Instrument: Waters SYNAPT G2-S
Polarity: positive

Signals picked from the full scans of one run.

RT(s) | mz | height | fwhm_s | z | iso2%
308 | 508.3006 | 3.9e2 | 29 | - | -
308 | 292.1899 | 3.6e2 | 29 | - | -
308 | 838.2428 | 3.6e2 | 29 | - | -
313 | 486.5027 | 1.2e3 | 138 | - | -
313 | 331.2086 | 1.0e3 | 106 | - | -
313 | 430.0868 | 8.0e2 | 33 | - | -
313 | 504.1066 | 5.8e2 | 52 | - | -
313 | 837.2499 | 4.4e2 | 29 | - | -
313 | 329.1945 | 3.5e2 | 32 | - | -
316 | 612.1886 | 1.4e3 | 15 | - | -
316 | 283.0475 | 8.8e2 | 62 | - | -
316 | 596.2989 | 7.4e2 | 73 | - | -
316 | 282.2061 | 7.4e2 | 45 | - | -
316 | 838.2293 | 5.0e2 | 101 | - | -
316 | 241.2719 | 4.5e2 | 49 | - | -
321 | 114.8938 | 1.1e3 | 65 | - | -
321 | 124.0874 | 8.1e2 | 230 | - | -
321 | 342.3089 | 6.8e2 | 40 | - | -
321 | 203.0152 | 5.8e2 | 20 | - | -
321 | 258.1698 | 5.7e2 | 20 | - | -
321 | 251.0466 | 5.4e2 | 52 | - | -
321 | 121.0407 | 5.3e2 | 29 | - | -
321 | 388.2518 | 4.7e2 | 29 | - | -
321 | 708.1268 | 4.4e2 | 25 | - | -
321 | 223.0644 | 4.3e2 | 37 | - | -
321 | 824.7678 | 3.9e2 | 45 | - | -
321 | 313.3204 | 3.6e2 | 29 | - | -
321 | 407.3384 | 3.6e2 | 20 | - | -
321 | 307.2005 | 3.5e2 | 33 | - | -
321 | 158.0135 | 3.5e2 | 25 | - | -
325 | 365.1562 | 1.5e3 | 86 | - | -
325 | 780.1499 | 1.4e3 | 62 | - | -
325 | 218.9894 | 1.4e3 | 24 | - | -
325 | 706.1271 | 9.2e2 | 65 | - | -
325 | 194.1177 | 7.5e2 | 74 | - | -
325 | 343.2960 | 6.7e2 | 29 | - | -
325 | 487.5047 | 5.7e2 | 155 | - | -
325 | 556.4387 | 5.0e2 | 66 | - | -
325 | 127.0733 | 4.8e2 | 24 | - | -
325 | 335.1270 | 4.7e2 | 32 | - | -
